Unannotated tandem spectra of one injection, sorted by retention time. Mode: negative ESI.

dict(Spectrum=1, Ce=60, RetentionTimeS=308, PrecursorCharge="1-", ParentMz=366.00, peaks={307.12: 100, 349.17: 58, 297.15: 5, 308.12: 5, 364.22: 4, 350.17: 4, 366.24: 3, 308.13: 3})

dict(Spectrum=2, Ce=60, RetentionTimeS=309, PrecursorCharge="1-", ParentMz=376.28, peaks={376.29: 100, 376.25: 39, 145.97: 36, 105.70: 36, 297.05: 35, 115.34: 35, 115.34: 27, 301.25: 24, 145.98: 24, 115.34: 23, 373.69: 22, 115.36: 22, 101.38: 21, 77.20: 21, 93.43: 21, 77.21: 21, 93.42: 20, 77.21: 20, 78.96: 20, 115.36: 20, 77.22: 19, 100.00: 19})

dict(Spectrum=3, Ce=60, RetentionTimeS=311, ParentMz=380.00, peaks={311.17: 100, 174.96: 63, 105.70: 11, 115.33: 11, 145.97: 11, 378.24: 9, 93.42: 8, 115.35: 8, 93.43: 6, 77.22: 6, 373.68: 6, 115.31: 6, 145.94: 6, 77.21: 6, 377.29: 6, 145.99: 6, 66.05: 5, 101.38: 5, 86.35: 5, 100.00: 5, 77.20: 5})

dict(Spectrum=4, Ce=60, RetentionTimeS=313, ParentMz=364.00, peaks={364.22: 100, 158.98: 84, 78.96: 33, 115.34: 25, 145.97: 24, 105.70: 23, 101.38: 18, 115.31: 18, 93.42: 16, 66.05: 16, 77.21: 15, 159.98: 13})

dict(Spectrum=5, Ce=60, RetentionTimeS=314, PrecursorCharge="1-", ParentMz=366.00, peaks={307.12: 100, 349.17: 61, 297.15: 17, 364.22: 11, 366.24: 8, 308.12: 8, 78.96: 7, 102.96: 5, 350.17: 4, 308.13: 4, 92.93: 4, 145.98: 4, 350.17: 4, 115.34: 3, 105.70: 3})

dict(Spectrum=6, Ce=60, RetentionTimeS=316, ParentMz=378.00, peaks={145.96: 100, 105.70: 97, 378.24: 95, 115.33: 95, 93.42: 72, 115.31: 71, 115.35: 67, 77.20: 66, 375.25: 65, 101.37: 62, 77.19: 61, 93.43: 59, 93.40: 54, 373.67: 53, 145.94: 50, 77.22: 49, 101.41: 43, 105.68: 43, 101.39: 42, 145.99: 42, 66.05: 42, 78.96: 40})

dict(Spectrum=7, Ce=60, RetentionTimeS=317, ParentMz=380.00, peaks={311.17: 100, 174.96: 59, 378.24: 32, 115.33: 24, 105.70: 24, 145.97: 23, 377.29: 19, 93.42: 17, 115.35: 16, 115.33: 15, 115.31: 14, 373.68: 14, 145.99: 13, 77.21: 13, 105.68: 13, 145.97: 13, 78.96: 13, 100.00: 12, 77.22: 12, 93.43: 12, 66.05: 12, 190.65: 12})

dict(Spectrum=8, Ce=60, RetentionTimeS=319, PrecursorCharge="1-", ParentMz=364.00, peaks={364.23: 100, 158.98: 64, 78.96: 31, 327.29: 28, 115.34: 27, 145.98: 25, 105.70: 24, 93.42: 20, 77.21: 18, 101.39: 15, 190.66: 11})

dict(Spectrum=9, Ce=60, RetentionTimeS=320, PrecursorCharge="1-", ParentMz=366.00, peaks={307.12: 100, 349.17: 58, 297.15: 22, 364.23: 15, 366.24: 12, 78.96: 9, 308.12: 7, 363.29: 6, 92.93: 6, 350.17: 5, 102.96: 5, 145.98: 4, 115.34: 4, 105.70: 4, 115.34: 3, 115.36: 3, 93.43: 3})

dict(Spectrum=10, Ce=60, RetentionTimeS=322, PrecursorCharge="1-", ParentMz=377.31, peaks={377.31: 100, 115.34: 91, 145.97: 90, 105.70: 86, 377.28: 78, 311.17: 62, 93.42: 60, 115.32: 59, 115.35: 57, 101.38: 52, 373.69: 50, 93.43: 49, 77.20: 48, 77.21: 48, 105.68: 47, 145.94: 46, 93.41: 45, 77.20: 45, 77.22: 45, 66.05: 44, 101.40: 41, 190.66: 41})

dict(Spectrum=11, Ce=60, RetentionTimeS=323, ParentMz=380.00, peaks={311.17: 100, 174.96: 75, 377.28: 29, 377.31: 28, 377.31: 26, 378.24: 19, 115.33: 18, 145.97: 17, 105.70: 16, 93.42: 14, 115.31: 13, 115.35: 12, 146.00: 12, 378.31: 11, 77.21: 11, 77.22: 11, 101.40: 11, 93.41: 10, 101.38: 10, 380.33: 10, 373.68: 10, 77.20: 9})

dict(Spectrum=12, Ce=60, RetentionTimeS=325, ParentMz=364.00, peaks={307.12: 100, 349.17: 71, 158.98: 45, 297.15: 45, 364.22: 32, 78.96: 14, 364.29: 12, 92.93: 10, 327.29: 10, 145.96: 9, 115.33: 9, 105.70: 9, 115.33: 8, 145.97: 8, 102.96: 8, 105.70: 8, 226.97: 7, 93.42: 7, 115.34: 7, 66.05: 7})

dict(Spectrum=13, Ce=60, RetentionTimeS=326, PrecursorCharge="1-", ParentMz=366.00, peaks={307.12: 100, 349.17: 57, 297.15: 14, 363.29: 11, 364.22: 9, 308.12: 8, 92.93: 6, 350.17: 6, 78.96: 5, 364.29: 5, 308.13: 5, 366.24: 5, 102.96: 4, 115.34: 4, 145.97: 4, 105.70: 4})

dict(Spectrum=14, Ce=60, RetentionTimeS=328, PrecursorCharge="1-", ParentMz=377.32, peaks={377.31: 100, 377.31: 75, 375.25: 40, 377.28: 28, 104.95: 24, 115.34: 22, 297.05: 22, 105.70: 22, 145.98: 21, 93.42: 16, 77.21: 15, 115.36: 15, 115.31: 14, 77.20: 14, 77.22: 14, 373.70: 12, 93.44: 12, 101.39: 12, 101.42: 11, 377.20: 10})

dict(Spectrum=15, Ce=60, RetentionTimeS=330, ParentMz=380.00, peaks={174.96: 100, 311.17: 96, 377.31: 45, 312.17: 16, 378.32: 13, 349.27: 8, 105.71: 8, 115.33: 7, 145.98: 7, 115.35: 6, 93.42: 6, 77.21: 5, 77.22: 5, 115.31: 5, 378.24: 5, 377.28: 5, 242.94: 5, 93.43: 5, 101.39: 5, 145.94: 5, 373.69: 4})

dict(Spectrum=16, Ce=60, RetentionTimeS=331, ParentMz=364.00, peaks={307.12: 100, 349.17: 56, 158.98: 22, 297.15: 21, 364.23: 14, 92.93: 9, 364.29: 8, 115.33: 7, 102.96: 6, 145.97: 6, 105.70: 6, 78.96: 5, 93.42: 5, 115.35: 4, 77.21: 4, 226.97: 4, 146.00: 3, 77.22: 3, 93.44: 3, 145.94: 3, 228.90: 3})

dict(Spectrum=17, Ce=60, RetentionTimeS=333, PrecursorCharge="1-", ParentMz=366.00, peaks={307.12: 100, 349.17: 57, 297.15: 16, 366.24: 11, 364.22: 9, 308.12: 8, 363.29: 8, 102.96: 7, 78.96: 6, 92.93: 6, 308.13: 5, 350.17: 5, 350.17: 5, 145.96: 5, 115.33: 4, 105.70: 4, 364.29: 4, 299.26: 3, 115.35: 3})

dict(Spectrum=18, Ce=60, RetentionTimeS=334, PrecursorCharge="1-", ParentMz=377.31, peaks={377.31: 100, 377.32: 91, 174.96: 66, 104.95: 44, 311.17: 37, 377.27: 20, 115.32: 16, 145.95: 16, 105.69: 15, 375.25: 13, 115.35: 13, 112.99: 12, 93.42: 12, 145.98: 10, 115.30: 9, 93.43: 9, 101.38: 9, 373.65: 9, 77.21: 9, 77.20: 9, 105.70: 8, 172.87: 8})

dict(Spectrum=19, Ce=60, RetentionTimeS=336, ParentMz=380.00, peaks={174.96: 100, 311.17: 95, 377.31: 26, 377.32: 23, 312.17: 14, 378.31: 10, 349.27: 8, 115.33: 8, 244.96: 8, 145.97: 8, 105.70: 8, 378.24: 7, 115.35: 6, 93.42: 6, 242.94: 6, 77.21: 5, 101.37: 5, 93.43: 5, 373.67: 4})

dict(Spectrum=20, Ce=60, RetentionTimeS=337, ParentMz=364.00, peaks={307.12: 100, 349.17: 60, 158.98: 13, 297.15: 12, 364.22: 7, 92.93: 7, 102.96: 5, 145.96: 4, 105.70: 4, 115.32: 4})

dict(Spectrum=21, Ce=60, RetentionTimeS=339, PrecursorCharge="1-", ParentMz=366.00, peaks={307.12: 100, 349.17: 60, 308.12: 9, 297.15: 8, 350.17: 6, 92.93: 5, 308.13: 5, 366.24: 4, 364.22: 4, 102.96: 4, 78.96: 4})

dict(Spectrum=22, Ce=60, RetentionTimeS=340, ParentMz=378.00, peaks={174.96: 100, 311.17: 50, 104.95: 32, 112.99: 11, 115.33: 11, 145.96: 10, 105.70: 9, 378.24: 8, 102.96: 7, 115.31: 7, 93.42: 7, 101.38: 6, 93.41: 6, 172.94: 6, 373.68: 6, 115.33: 6, 145.99: 6, 115.35: 6, 66.05: 6, 77.20: 5, 297.05: 5, 77.21: 5})

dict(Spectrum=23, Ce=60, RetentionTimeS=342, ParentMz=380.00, peaks={174.96: 100, 311.17: 55, 244.96: 12, 312.17: 8, 145.96: 4, 105.70: 4, 145.96: 4, 242.94: 4, 175.96: 4, 115.32: 4, 115.33: 4, 105.69: 4, 146.96: 4, 93.42: 4, 93.41: 3, 77.21: 3, 115.35: 3})

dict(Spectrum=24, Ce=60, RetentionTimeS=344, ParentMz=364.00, peaks={307.12: 100, 349.17: 58, 158.98: 13, 297.15: 10, 92.93: 6, 102.96: 6, 364.22: 4, 115.32: 3, 145.96: 3})

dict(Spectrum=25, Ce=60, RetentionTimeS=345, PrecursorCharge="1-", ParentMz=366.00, peaks={307.12: 100, 349.17: 56, 297.15: 9, 308.12: 9, 92.93: 6, 350.17: 5, 350.17: 5, 102.96: 5, 308.13: 5, 364.22: 3})

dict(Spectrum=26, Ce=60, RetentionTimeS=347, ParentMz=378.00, peaks={174.96: 100, 311.17: 43, 104.95: 25, 112.99: 7, 145.97: 7, 115.33: 7, 105.70: 6, 93.42: 5, 242.94: 5, 146.96: 5, 115.35: 4, 373.67: 4, 115.31: 4, 101.37: 4, 102.96: 4, 77.20: 4, 77.21: 3, 172.94: 3, 145.93: 3, 66.05: 3, 190.65: 3, 93.40: 3})

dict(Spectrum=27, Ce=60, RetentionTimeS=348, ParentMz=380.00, peaks={174.96: 100, 311.17: 26, 244.96: 13, 115.33: 7, 105.70: 6, 145.96: 6, 115.35: 5, 242.94: 5, 93.42: 5, 115.31: 4, 312.17: 4, 77.21: 4, 77.19: 4, 77.22: 4, 93.43: 4, 146.96: 4, 101.38: 4, 93.40: 4, 145.99: 3, 101.41: 3, 66.05: 3})

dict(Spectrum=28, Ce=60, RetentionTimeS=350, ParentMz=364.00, peaks={307.12: 100, 349.17: 59, 158.98: 12, 92.93: 6, 102.96: 5, 364.22: 4})

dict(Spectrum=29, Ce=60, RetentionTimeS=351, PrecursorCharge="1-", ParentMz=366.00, peaks={307.12: 100, 349.17: 59, 308.12: 9, 350.17: 6, 92.93: 6, 308.13: 5, 102.96: 5})

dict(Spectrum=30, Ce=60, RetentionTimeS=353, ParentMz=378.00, peaks={174.96: 100, 104.95: 26, 311.17: 12, 112.99: 8, 115.34: 7, 145.97: 7, 105.70: 6, 115.36: 5, 115.31: 5, 93.42: 5, 102.96: 5, 242.94: 5, 77.22: 4, 93.41: 4, 93.44: 4, 373.69: 4, 101.38: 4, 77.20: 4, 172.88: 4, 77.21: 4, 146.00: 4, 101.41: 4})

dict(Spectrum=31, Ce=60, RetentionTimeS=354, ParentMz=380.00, peaks={174.96: 100, 244.96: 13, 311.17: 8, 145.97: 4, 146.96: 4, 105.70: 4, 115.33: 4, 242.94: 4, 93.42: 3, 373.68: 3})

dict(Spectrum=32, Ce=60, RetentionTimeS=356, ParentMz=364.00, peaks={307.12: 100, 349.17: 60, 158.98: 7, 92.93: 3})

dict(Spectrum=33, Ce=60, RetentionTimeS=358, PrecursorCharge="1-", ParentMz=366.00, peaks={307.12: 100, 349.17: 59, 308.12: 8, 350.17: 7, 308.13: 5, 92.93: 3})

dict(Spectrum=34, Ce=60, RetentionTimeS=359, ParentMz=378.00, peaks={174.96: 100, 104.95: 24, 112.99: 8, 311.17: 8, 145.96: 7, 115.33: 7, 105.70: 6, 93.42: 5, 77.21: 5, 115.35: 5, 242.94: 5, 101.37: 4, 93.40: 4, 115.31: 4, 77.19: 4, 146.96: 4, 145.99: 4, 77.22: 4, 93.43: 4, 373.66: 4, 145.94: 4, 101.40: 3})

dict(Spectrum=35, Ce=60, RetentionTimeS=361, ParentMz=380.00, peaks={174.96: 100, 244.96: 17, 311.17: 7, 145.97: 6, 105.70: 6, 115.33: 6, 115.31: 5, 242.94: 5, 146.96: 4, 115.35: 4, 93.41: 4, 77.19: 4, 77.20: 4, 145.99: 4, 101.38: 4, 93.40: 4, 77.22: 4, 93.43: 3, 373.66: 3, 145.94: 3, 105.71: 3, 175.96: 3})

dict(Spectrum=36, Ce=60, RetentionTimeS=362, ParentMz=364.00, peaks={307.12: 100, 349.17: 60, 158.98: 7, 92.93: 3})

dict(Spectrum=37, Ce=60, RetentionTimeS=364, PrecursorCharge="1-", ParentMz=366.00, peaks={307.12: 100, 349.17: 58, 308.12: 8, 350.17: 6, 308.13: 5, 102.96: 4, 92.93: 4})

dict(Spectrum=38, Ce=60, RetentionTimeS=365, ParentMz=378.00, peaks={174.96: 100, 104.95: 30, 311.17: 13, 112.99: 9, 115.33: 6, 102.96: 6, 105.69: 6, 145.96: 6, 172.93: 5, 115.35: 4, 93.41: 4, 242.94: 4, 115.31: 4, 77.20: 4, 77.19: 4, 93.40: 4, 101.38: 4, 373.66: 4, 93.43: 4, 77.21: 4, 145.99: 3, 115.35: 3})

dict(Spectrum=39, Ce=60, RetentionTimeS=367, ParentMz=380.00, peaks={174.96: 100, 244.96: 15, 311.17: 14, 145.97: 6, 105.70: 5, 115.33: 5, 242.94: 4, 93.41: 4, 115.31: 4, 115.35: 4, 77.19: 3, 373.66: 3, 93.40: 3, 108.03: 3, 77.20: 3})

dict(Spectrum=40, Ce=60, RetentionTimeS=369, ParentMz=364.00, peaks={307.12: 100, 349.17: 62, 158.98: 4})

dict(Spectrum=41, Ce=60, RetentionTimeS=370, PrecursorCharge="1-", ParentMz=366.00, peaks={307.12: 100, 349.17: 60, 308.12: 8, 350.17: 6})

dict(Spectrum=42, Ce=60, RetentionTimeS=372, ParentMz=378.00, peaks={174.96: 100, 104.95: 30, 311.17: 14, 112.99: 8, 115.34: 6, 105.70: 6, 145.98: 5, 242.94: 5, 102.96: 5, 93.43: 4, 115.35: 4, 172.94: 3, 146.96: 3, 77.21: 3, 373.70: 3, 115.32: 3, 172.89: 3})

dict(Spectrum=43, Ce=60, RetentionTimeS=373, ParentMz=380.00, peaks={174.96: 100, 244.96: 16, 311.17: 15, 145.97: 5, 105.71: 5, 115.34: 5, 242.94: 4, 115.36: 4, 115.32: 4, 101.38: 4, 93.41: 4, 93.42: 4, 145.95: 4, 77.20: 4, 146.00: 4, 93.44: 3, 373.69: 3, 105.72: 3})

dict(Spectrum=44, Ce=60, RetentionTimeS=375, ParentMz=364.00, peaks={307.12: 100, 349.17: 66, 158.98: 7, 92.93: 4})

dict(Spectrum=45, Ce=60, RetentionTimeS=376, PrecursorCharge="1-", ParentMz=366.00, peaks={307.12: 100, 349.17: 59, 308.12: 9, 350.17: 7, 92.93: 5, 102.96: 5, 308.13: 5})

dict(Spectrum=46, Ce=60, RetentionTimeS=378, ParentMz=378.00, peaks={174.96: 100, 104.95: 35, 311.17: 16, 112.99: 8, 102.96: 6, 145.97: 6, 242.94: 5, 115.33: 5, 115.33: 5, 145.97: 5, 172.93: 5, 105.70: 5, 93.42: 5, 77.21: 4, 115.34: 4, 373.68: 4, 105.70: 4, 115.36: 4, 66.05: 3, 93.43: 3, 115.35: 3, 77.21: 3})

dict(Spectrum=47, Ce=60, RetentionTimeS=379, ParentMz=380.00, peaks={174.96: 100, 244.96: 17, 311.17: 16, 105.70: 4, 242.94: 4, 115.34: 4, 145.97: 4, 115.33: 4, 93.42: 4, 146.96: 4, 145.98: 4, 77.21: 3, 105.71: 3})

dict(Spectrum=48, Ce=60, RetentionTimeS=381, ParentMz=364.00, peaks={307.12: 100, 349.17: 65, 158.98: 10, 92.93: 5, 102.96: 4})

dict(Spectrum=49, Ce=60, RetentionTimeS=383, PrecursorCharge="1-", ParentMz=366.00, peaks={307.12: 100, 349.17: 59, 308.12: 9, 350.17: 7, 308.13: 5, 92.93: 5, 102.96: 5})

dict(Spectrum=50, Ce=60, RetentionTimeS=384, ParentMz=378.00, peaks={174.96: 100, 104.95: 38, 311.17: 15, 112.99: 9, 115.34: 8, 145.97: 8, 105.70: 7, 102.96: 6, 115.36: 6, 297.05: 6, 93.42: 5, 77.21: 5, 146.01: 5, 242.94: 5, 93.44: 4, 77.22: 4, 101.39: 4, 115.32: 4, 373.70: 4, 172.94: 4, 77.20: 4, 66.05: 4})

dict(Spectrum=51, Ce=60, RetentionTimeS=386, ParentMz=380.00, peaks={174.96: 100, 244.96: 17, 311.17: 13, 145.97: 7, 115.33: 6, 105.70: 6, 115.35: 5, 93.42: 5, 115.32: 4, 77.21: 4, 101.38: 4, 242.94: 4, 77.22: 4, 77.20: 4, 93.43: 4, 93.41: 4, 145.94: 4, 146.00: 4, 373.69: 4, 146.96: 3, 101.41: 3, 105.69: 3})

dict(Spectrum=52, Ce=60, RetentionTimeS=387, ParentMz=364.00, peaks={307.12: 100, 349.17: 60, 158.98: 8, 92.93: 4, 102.96: 4})

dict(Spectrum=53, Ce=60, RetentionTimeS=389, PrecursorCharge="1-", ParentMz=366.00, peaks={307.12: 100, 349.17: 59, 308.12: 9, 350.17: 6, 92.93: 5, 308.13: 5, 102.96: 5})

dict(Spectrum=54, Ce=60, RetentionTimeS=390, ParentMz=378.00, peaks={174.96: 100, 104.95: 35, 311.17: 13, 112.99: 11, 145.98: 7, 115.34: 7, 105.70: 6, 115.36: 6, 93.43: 5, 77.22: 5, 101.38: 5, 77.21: 5, 172.94: 5, 102.96: 5, 373.70: 4, 66.05: 4, 115.32: 4, 77.20: 4, 93.44: 4, 101.41: 4, 105.69: 4, 146.96: 4})

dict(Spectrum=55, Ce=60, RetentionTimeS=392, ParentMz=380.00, peaks={174.96: 100, 244.96: 17, 311.17: 10, 115.34: 5, 145.99: 5, 242.94: 5, 105.71: 4, 146.96: 4, 93.43: 4, 145.98: 4, 115.34: 4, 115.32: 4, 101.39: 3, 77.21: 3, 115.36: 3, 105.70: 3, 77.23: 3, 93.44: 3, 175.96: 3})

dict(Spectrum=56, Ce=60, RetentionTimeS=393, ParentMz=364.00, peaks={307.12: 100, 349.17: 61, 158.98: 17, 92.93: 11, 102.96: 8, 228.90: 4})

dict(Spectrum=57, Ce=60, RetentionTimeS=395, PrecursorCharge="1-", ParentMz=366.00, peaks={307.12: 100, 349.17: 57, 92.93: 13, 102.96: 11, 308.12: 11, 350.17: 6, 350.17: 6, 308.13: 5, 115.33: 4, 94.93: 4, 145.97: 4, 228.90: 3, 309.12: 3, 364.23: 3, 93.42: 3, 105.70: 3})

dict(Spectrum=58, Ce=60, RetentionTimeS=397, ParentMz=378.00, peaks={174.96: 100, 104.95: 33, 112.99: 11, 311.17: 10, 105.70: 7, 145.97: 7, 115.34: 7, 93.42: 5, 102.96: 5, 115.35: 5, 77.21: 5, 242.94: 5, 115.31: 4, 373.68: 4, 77.22: 4, 146.96: 4, 146.00: 4, 101.39: 4, 172.94: 4, 77.20: 4, 93.44: 3, 105.72: 3})

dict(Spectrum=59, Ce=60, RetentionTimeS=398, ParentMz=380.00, peaks={174.96: 100, 244.96: 16, 311.17: 11, 115.33: 6, 105.70: 5, 145.97: 5, 242.94: 5, 93.41: 4, 115.31: 4, 145.94: 4, 77.21: 4, 373.67: 3, 101.38: 3})

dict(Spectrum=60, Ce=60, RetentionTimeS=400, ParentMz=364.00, peaks={307.12: 100, 349.17: 61, 158.98: 20, 92.93: 13, 102.96: 10, 145.97: 5, 115.33: 5, 105.69: 5, 228.90: 4, 115.35: 4, 77.21: 4, 93.42: 4, 77.22: 3, 93.43: 3, 115.31: 3})

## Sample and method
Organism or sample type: Homo sapiens
Mass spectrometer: Thermo Scientific LTQ Orbitrap XL
Study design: Targeted metabolomics of serum from sepsis patients with direct (pulmonary) or indirect (extrapulmonary) ARDS and healthy non-ARDS controls. The study asks which metabolites and pathways distinguish ARDS from controls and direct from indirect ARDS.
Sample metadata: clinical group: sepsis-induced indirect ARDS; method: S1P LC-MS/MS; material: serum; factor: eARDS
Data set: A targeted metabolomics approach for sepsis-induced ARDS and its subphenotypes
